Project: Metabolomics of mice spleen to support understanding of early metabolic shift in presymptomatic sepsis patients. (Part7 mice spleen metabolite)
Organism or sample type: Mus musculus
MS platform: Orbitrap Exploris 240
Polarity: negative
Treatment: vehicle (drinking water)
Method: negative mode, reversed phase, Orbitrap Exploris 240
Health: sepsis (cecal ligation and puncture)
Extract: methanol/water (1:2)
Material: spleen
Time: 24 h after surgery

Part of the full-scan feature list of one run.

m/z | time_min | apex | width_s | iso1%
313.959 | 4.57 | 2.3e5 | 3 | 11
152.023 | 4.57 | 1.7e5 | 3 | -
239.903 | 4.57 | 1.6e5 | 9 | -
250.951 | 4.57 | 1.1e5 | 3 | -
286.928 | 4.57 | 1.1e5 | 3 | -
337.960 | 4.57 | 1.0e5 | 3 | -
279.954 | 4.57 | 8.0e4 | 3 | -
303.930 | 4.57 | 7.1e4 | 3 | -
315.204 | 4.57 | 7.0e4 | 3 | -
288.120 | 4.58 | 2.2e5 | 3 | -
230.115 | 4.58 | 1.4e5 | 3 | -
376.057 | 4.59 | 2.3e5 | 3 | -
356.000 | 4.59 | 1.9e5 | 3 | -
366.028 | 4.59 | 1.9e5 | 2 | -
362.051 | 4.59 | 1.6e5 | 3 | -
357.997 | 4.59 | 1.2e5 | 3 | -
218.067 | 4.59 | 1.1e5 | 3 | -
358.071 | 4.59 | 7.9e4 | 3 | -
611.317 | 4.59 | 6.6e4 | 3 | -
89.024 | 4.60 | 4.7e5 | 201 | -
331.060 | 4.60 | 1.6e5 | 3 | -
372.225 | 4.60 | 1.1e5 | 3 | -
530.210 | 4.60 | 9.5e4 | 2 | -
333.094 | 4.60 | 9.4e4 | 3 | -
459.173 | 4.60 | 7.0e4 | 3 | -
247.093 | 4.60 | 6.9e4 | 3 | -
200.056 | 4.61 | 5.9e5 | 3 | -
342.987 | 4.61 | 4.2e5 | 3 | -
302.045 | 4.61 | 2.8e5 | 3 | 14
111.020 | 4.61 | 2.7e5 | 3 | -
540.044 | 4.61 | 2.7e5 | 3 | -
359.031 | 4.61 | 2.4e5 | 3 | -
383.990 | 4.61 | 2.1e5 | 3 | 25
407.052 | 4.61 | 1.9e5 | 3 | 26
488.917 | 4.61 | 1.5e5 | 3 | -
459.257 | 4.61 | 1.3e5 | 3 | -
331.036 | 4.61 | 1.0e5 | 3 | -
110.025 | 4.61 | 1.0e5 | 3 | -
528.117 | 4.61 | 9.7e4 | 3 | -
332.958 | 4.61 | 8.5e4 | 3 | -
153.031 | 4.61 | 7.5e4 | 3 | -
199.072 | 4.61 | 7.5e4 | 3 | -
564.093 | 4.61 | 7.4e4 | 3 | -
377.956 | 4.62 | 4.9e5 | 3 | 14
367.927 | 4.62 | 4.8e5 | 3 | 13
338.184 | 4.62 | 2.3e5 | 5 | -
359.110 | 4.62 | 2.2e5 | 3 | -
116.929 | 4.62 | 1.4e5 | 78 | -
403.904 | 4.62 | 8.2e4 | 3 | -
347.110 | 4.62 | 8.1e4 | 3 | -
275.089 | 4.63 | 4.7e5 | 3 | -
103.040 | 4.63 | 1.5e5 | 4 | -
364.003 | 4.63 | 1.4e5 | 2 | -
115.040 | 4.63 | 1.1e5 | 3 | -
353.974 | 4.63 | 1.1e5 | 3 | -
329.183 | 4.63 | 8.8e4 | 3 | -
129.019 | 4.63 | 8.0e4 | 3 | -
343.945 | 4.63 | 7.6e4 | 3 | -
283.071 | 4.65 | 8.1e4 | 2 | -
344.031 | 4.66 | 3.1e5 | 3 | -
345.039 | 4.66 | 2.7e5 | 3 | -
201.124 | 4.66 | 2.4e5 | 3 | -
589.322 | 4.66 | 2.1e5 | 3 | 36
334.003 | 4.66 | 1.6e5 | 3 | -
130.087 | 4.66 | 1.4e5 | 3 | -
369.979 | 4.66 | 1.3e5 | 3 | -
436.093 | 4.66 | 1.3e5 | 3 | -
347.039 | 4.66 | 7.9e4 | 3 | -
371.082 | 4.66 | 7.3e4 | 3 | -
319.108 | 4.66 | 6.8e4 | 2 | -
302.136 | 4.67 | 3.9e5 | 3 | -
757.915 | 4.67 | 2.4e5 | 3 | 75
162.023 | 4.67 | 1.9e5 | 3 | -
406.093 | 4.67 | 1.5e5 | 3 | -
372.139 | 4.68 | 5.2e5 | 3 | 13
403.068 | 4.68 | 4.7e5 | 2 | 20
358.071 | 4.68 | 1.9e5 | 4 | -
274.141 | 4.68 | 1.7e5 | 3 | -
260.940 | 4.68 | 1.0e5 | 3 | -
286.888 | 4.68 | 1.0e5 | 3 | -
348.042 | 4.68 | 9.3e4 | 3 | -
250.911 | 4.68 | 8.8e4 | 3 | -
371.241 | 4.68 | 8.3e4 | 3 | -
288.885 | 4.68 | 8.1e4 | 3 | -
393.040 | 4.69 | 2.9e5 | 3 | -
395.036 | 4.69 | 9.2e4 | 3 | -
360.071 | 4.69 | 6.6e4 | 3 | -
263.071 | 4.70 | 4.5e5 | 3 | -
245.060 | 4.70 | 4.3e5 | 3 | -
315.167 | 4.70 | 2.8e5 | 3 | -
332.146 | 4.70 | 2.2e5 | 3 | -
596.296 | 4.70 | 1.6e5 | 3 | 33
404.205 | 4.71 | 3.6e5 | 3 | 21
419.990 | 4.71 | 2.4e5 | 3 | -
464.988 | 4.71 | 1.9e5 | 3 | -
454.959 | 4.71 | 1.2e5 | 3 | -
565.921 | 4.71 | 9.4e4 | 3 | -
247.963 | 4.71 | 8.4e4 | 3 | -
415.145 | 4.71 | 6.5e4 | 3 | -
850.947 | 4.72 | 2.6e5 | 2 | 86
